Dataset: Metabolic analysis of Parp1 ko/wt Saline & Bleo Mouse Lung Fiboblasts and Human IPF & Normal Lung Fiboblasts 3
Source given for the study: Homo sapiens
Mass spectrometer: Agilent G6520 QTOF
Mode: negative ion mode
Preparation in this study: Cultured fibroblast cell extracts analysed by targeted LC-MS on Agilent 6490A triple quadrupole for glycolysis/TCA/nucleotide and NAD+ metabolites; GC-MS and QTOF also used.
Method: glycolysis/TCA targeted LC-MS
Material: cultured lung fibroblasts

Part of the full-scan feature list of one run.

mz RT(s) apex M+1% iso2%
200.888 746 9.4e2 - -
1008.002 746 6.4e2 - -
188.938 746 6.4e2 - -
386.941 747 7.9e2 - -
368.970 747 5.9e2 - -
256.852 748 1.1e3 - -
238.885 748 7.8e2 - -
322.969 748 6.9e2 - -
204.969 748 6.9e2 - -
280.975 749 1.2e3 - -
231.060 749 8.9e2 - -
286.970 749 6.0e2 - -
250.834 749 5.8e2 - -
362.895 751 7.4e2 - -
362.977 752 1.1e3 - -
1007.993 752 5.7e2 - -
143.018 753 7.7e2 - -
171.026 753 6.5e2 - -
314.808 753 6.2e2 - -
296.926 754 5.9e2 - -
444.974 754 5.8e2 - -
143.106 755 1.1e3 - -
263.012 755 1.1e3 - -
256.925 756 6.9e2 - -
338.934 756 6.4e2 - -
984.017 757 8.1e2 - -
235.177 757 7.1e2 - -
581.956 758 1.5e3 - -
281.247 758 1.2e3 - -
1005.970 758 1.1e3 24 -
961.007 758 1.1e3 - -
1046.007 758 1.1e3 - -
469.023 758 1.1e3 - -
856.979 758 1.0e3 - -
1008.002 758 8.6e2 - -
693.973 758 8.4e2 - -
709.941 758 8.3e2 - -
603.959 758 8.2e2 - -
427.013 758 7.8e2 - -
197.059 758 7.7e2 - -
593.979 758 7.3e2 - -
1080.006 758 7.1e2 - -
882.026 758 6.9e2 - -
707.994 758 6.8e2 - -
357.931 758 6.4e2 - -
796.020 758 6.2e2 - -
909.052 758 5.8e2 - -
177.037 759 9.3e2 - -
340.989 761 6.2e2 - -
306.028 761 5.8e2 - -
249.033 762 1.1e3 - -
127.001 762 1.0e3 - -
410.985 762 8.2e2 - -
982.262 763 8.9e2 - -
231.063 763 6.0e2 - -
253.216 764 7.6e2 - -
197.055 764 6.4e2 - -
1063.022 764 6.1e2 - -
227.201 765 1.2e3 - -
958.238 765 6.8e2 - -
257.044 765 6.5e2 - -
277.048 765 5.9e2 - -
280.977 766 1.3e3 - -
127.000 766 9.3e2 - -
254.959 766 7.2e2 - -
263.014 768 8.7e2 - -
299.005 769 9.9e2 - -
177.038 769 9.2e2 - -
118.051 769 5.8e2 - -
304.940 770 9.2e2 - -
94.980 770 6.8e2 - -
171.136 771 1.1e3 - -
171.100 771 8.8e2 - -
284.267 772 1.4e3 - -
280.897 774 5.9e2 - -
235.181 775 6.1e2 - -
150.885 776 6.9e2 - -
222.936 777 1.3e3 - -
1042.036 777 1.1e3 - -
581.955 778 8.4e2 - -
258.986 778 7.3e2 - -
156.986 779 6.2e2 - -
304.936 783 9.1e2 - -
136.935 783 6.1e2 - -
299.004 784 9.0e2 - -
281.250 784 8.7e2 - -
198.968 785 8.4e2 - -
263.011 785 6.9e2 - -
60.017 785 6.2e2 - -
157.084 785 6.0e2 - -
256.850 786 1.1e3 - -
99.006 786 6.0e2 - -
269.242 786 5.9e2 - -
256.847 787 8.0e2 - -
285.099 788 1.2e3 - -
258.847 788 9.9e2 - -
274.128 788 6.0e2 - -
1031.013 790 1.4e3 - -
304.939 790 7.8e2 - -
130.087 791 8.8e2 - -
286.912 792 9.8e2 - -
121.031 793 1.0e3 - -
1007.993 794 6.7e2 - -
281.247 796 9.2e2 - -
274.128 797 8.9e2 - -
227.203 797 7.9e2 - -
254.959 797 6.9e2 - -
230.915 798 5.8e2 - -
325.015 799 7.1e2 - -
235.177 801 7.5e2 - -
134.893 803 1.2e3 - -
199.168 803 6.7e2 - -
280.976 803 6.5e2 - -
235.179 808 6.2e2 - -
183.002 808 5.9e2 - -
299.001 809 1.0e3 - -
193.050 809 9.6e2 - -
241.012 809 7.1e2 - -
306.038 809 6.8e2 - -
99.006 809 6.2e2 - -
203.055 812 7.8e2 - -
286.908 814 1.2e3 - -
171.137 815 1.2e3 - -
176.046 816 1.1e3 - -
203.053 818 8.5e2 - -
230.914 820 6.2e2 - -
241.217 822 1.3e3 - -
1010.019 822 1.2e3 - -
283.064 822 8.3e2 - -
387.021 822 7.8e2 - -
978.978 822 7.8e2 - -
940.000 822 7.6e2 - -
193.046 823 1.3e3 - -
203.056 823 1.0e3 - -
258.847 823 7.5e2 - -
150.885 823 7.2e2 - -
171.101 824 1.0e3 - -
130.089 824 7.1e2 - -
325.017 825 8.9e2 - -
882.023 826 6.8e2 - -
263.048 826 6.0e2 - -
192.957 826 5.8e2 - -
983.990 827 1.3e3 - -
227.099 827 9.8e2 - -
785.982 827 6.3e2 - -
121.031 828 1.1e3 - -
136.934 828 6.3e2 - -
129.051 828 6.0e2 - -
136.892 831 8.8e2 - -
281.245 832 1.1e3 - -
241.216 833 1.3e3 - -
958.251 833 6.1e2 - -
256.853 833 5.8e2 - -
274.052 834 7.1e2 - -
208.068 834 6.2e2 - -
785.974 837 1.3e3 - -
235.178 839 6.0e2 - -
984.001 840 1.1e3 - -
391.017 840 5.9e2 - -
181.009 841 7.7e2 - -
111.019 842 1.0e3 - -
299.004 842 9.5e2 - -
1063.029 842 6.6e2 - -
134.972 842 6.2e2 - -
192.956 842 5.9e2 - -
285.100 843 1.1e3 - -
227.200 845 1.1e3 - -
288.910 845 7.7e2 - -
150.886 847 7.4e2 - -
263.052 849 5.8e2 - -
982.295 850 8.0e2 - -
234.921 850 6.7e2 - -
210.930 851 1.5e3 - -
181.006 851 5.8e2 - -
233.923 854 6.9e2 - -
94.980 854 6.1e2 - -
305.019 856 8.1e2 - -
728.994 856 6.1e2 - -
959.986 857 1.7e3 - -
197.806 857 7.7e2 - -
129.091 857 6.7e2 - -
299.001 857 6.4e2 - -
939.998 857 6.3e2 - -
269.246 858 6.4e2 - -
176.043 860 8.0e2 - -
195.809 860 6.2e2 - -
173.958 860 6.2e2 - -
261.057 863 1.6e3 - -
857.973 863 1.3e3 - -
281.247 863 1.0e3 - -
88.040 863 1.0e3 - -
115.003 864 1.3e3 - -
248.040 864 7.7e2 - -
325.018 865 9.9e2 - -
213.965 865 6.9e2 - -
211.969 866 1.4e3 - -
274.052 866 8.7e2 - -
470.255 866 7.3e2 - -
1063.021 866 5.9e2 - -
581.956 867 7.1e2 - -
223.021 867 6.7e2 - -
115.035 867 6.5e2 - -
193.053 868 7.3e2 - -
174.952 868 5.9e2 - -
173.105 868 5.7e2 - -
171.102 869 9.7e2 - -
487.291 869 6.1e2 - -
345.024 870 1.2e3 - -
114.019 870 6.9e2 - -
323.046 871 1.4e3 - -
269.249 871 6.1e2 - -
1010.022 872 6.7e2 - -
208.068 873 8.7e2 - -
187.099 873 6.3e2 - -
219.975 874 5.9e2 - -
417.000 875 7.5e2 - -
169.030 876 1.1e3 - -
576.030 876 1.1e3 - -
542.056 876 8.0e2 - -
227.983 877 1.6e3 - -
338.067 877 1.1e3 - -
528.080 877 9.6e2 - -
562.035 877 9.2e2 - -
211.000 877 8.8e2 - -
853.115 878 1.6e3 36 -
832.139 878 8.9e2 - -
250.028 878 7.8e2 - -
911.069 878 6.8e2 - -
184.001 879 1.1e3 - -
544.050 879 6.2e2 - -
129.092 879 6.1e2 - -
284.266 880 1.2e3 - -
253.214 880 6.0e2 - -
205.008 881 1.3e3 - -
721.055 881 9.1e2 - -
317.083 881 7.4e2 - -
241.959 882 7.0e2 - -
299.004 883 6.9e2 - -
528.071 884 8.0e2 - -
375.016 885 1.1e3 - -
219.977 888 7.3e2 - -
959.511 890 8.7e2 - -
241.214 891 1.1e3 - -
305.021 891 6.3e2 - -
581.956 893 7.6e2 - -
957.506 893 7.1e2 - -
984.008 894 1.1e3 - -
856.984 894 8.3e2 - -
1005.974 894 7.3e2 - -
248.041 895 7.8e2 - -
1005.967 896 7.8e2 - -
197.808 896 6.2e2 - -
195.045 896 6.1e2 - -
160.060 897 1.6e3 - -
176.044 897 6.8e2 - -
194.905 897 5.7e2 - -
171.137 898 1.1e3 - -
129.090 899 7.1e2 - -
241.059 899 5.8e2 - -
259.128 900 1.3e3 - -
116.072 900 6.9e2 - -
192.959 901 6.9e2 - -
983.276 901 6.5e2 - -
882.013 901 5.9e2 - -
197.806 902 1.0e3 - -
195.810 902 7.9e2 - -
274.048 903 8.3e2 - -
904.966 904 1.3e3 - -
223.019 904 5.9e2 - -
325.017 905 1.0e3 - -
121.032 905 8.0e2 - -
932.439 905 6.1e2 123 -
339.032 905 5.8e2 - -
285.097 906 7.5e2 - -
92.927 907 9.7e2 - -
470.251 907 6.5e2 - -
152.940 907 6.4e2 - -
263.051 907 6.3e2 - -
269.248 907 5.9e2 - -
958.512 908 1.3e3 69 -
78.959 908 1.1e3 - -
248.042 908 8.7e2 - -
856.977 908 7.5e2 - -
136.888 908 5.8e2 - -
116.969 909 1.6e3 - -
96.969 909 1.2e3 - -
278.045 909 5.9e2 - -
193.052 911 8.1e2 - -
244.057 911 7.4e2 - -
220.032 912 1.4e3 - -
227.200 912 1.1e3 - -
182.058 913 1.1e3 - -
285.100 913 7.8e2 - -
911.959 914 8.3e2 56 -
94.924 914 7.3e2 - -
728.986 914 5.7e2 - -
470.256 915 9.2e2 - -
487.284 917 1.2e3 - -
121.031 917 8.8e2 - -
911.459 917 7.5e2 - -
122.984 918 7.6e2 - -
225.986 919 6.1e2 - -
194.904 919 6.0e2 - -
959.982 920 1.4e3 - -
984.015 920 1.1e3 - -
136.933 920 7.0e2 - -
261.059 921 1.3e3 - -
136.891 921 6.8e2 - -
174.956 922 7.3e2 - -
208.070 922 6.9e2 - -
195.038 922 6.7e2 - -
325.017 923 1.1e3 - -
856.980 923 8.1e2 - -
339.030 923 7.7e2 - -
263.048 923 6.1e2 - -
234.922 924 8.5e2 - -
199.803 924 5.9e2 - -
1005.969 925 8.4e2 - -
958.236 925 7.1e2 - -
1007.994 926 6.2e2 - -
635.353 926 6.0e2 - -
274.051 927 1.1e3 - -
250.977 927 7.4e2 - -
209.932 928 6.8e2 - -
154.945 929 1.7e3 - -
258.920 929 7.2e2 - -
192.958 930 6.9e2 - -
288.909 931 1.4e3 - -
171.102 931 9.1e2 - -
197.810 931 7.5e2 - -
195.035 931 6.1e2 - -
245.112 932 7.9e2 - -
176.044 932 7.7e2 - -
121.028 932 6.6e2 - -
173.956 933 6.3e2 - -
316.060 934 5.7e2 - -
470.252 935 1.0e3 - -
156.989 935 6.0e2 - -
1176.235 936 1.2e3 36 -
281.247 936 9.5e2 - -
581.955 936 7.3e2 - -
299.003 936 7.1e2 - -
728.994 936 6.1e2 - -
263.054 939 7.4e2 - -
193.052 940 8.1e2 - -
250.981 940 6.5e2 - -
194.905 941 6.2e2 - -
199.967 943 1.3e3 - -
288.912 943 8.7e2 - -
185.055 943 8.5e2 - -
142.019 943 7.9e2 - -
281.029 944 1.7e3 - -
311.166 944 6.6e2 - -
303.012 945 1.6e3 - -
241.061 945 1.3e3 - -
203.065 945 7.9e2 - -
275.106 945 7.2e2 - -
728.992 945 6.4e2 - -
213.943 946 9.8e2 - -
310.101 947 1.3e3 - -
195.811 947 7.7e2 - -
250.976 947 6.0e2 - -
241.059 948 1.3e3 - -
130.084 948 8.7e2 - -
154.027 949 1.3e3 - -
345.088 949 8.6e2 - -
197.807 951 8.5e2 - -
755.982 952 9.6e2 - -
311.172 952 6.7e2 - -
342.069 953 1.0e3 - -
263.051 953 8.1e2 - -
327.015 953 6.6e2 - -
339.030 954 7.6e2 - -
234.920 954 7.5e2 - -
130.087 955 7.5e2 - -
261.060 956 1.3e3 - -
290.097 956 1.0e3 - -
129.093 956 6.4e2 - -
173.956 956 6.3e2 - -
143.104 957 7.5e2 - -
195.043 957 6.4e2 - -
121.031 958 8.3e2 - -
233.924 958 8.2e2 - -
882.020 958 6.5e2 - -
1007.996 958 6.5e2 - -
978.975 958 6.1e2 - -
258.038 959 9.8e2 - -
174.954 959 8.9e2 - -
281.248 959 8.9e2 - -
235.179 959 6.3e2 - -
470.256 960 8.3e2 - -
959.518 962 9.2e2 51 -
176.045 962 8.2e2 - -
621.330 963 6.8e2 - -
239.034 963 6.5e2 - -
116.969 965 1.1e3 - -
272.057 965 9.7e2 - -
958.501 965 9.5e2 - -
760.265 965 6.3e2 - -
248.044 966 1.2e3 - -
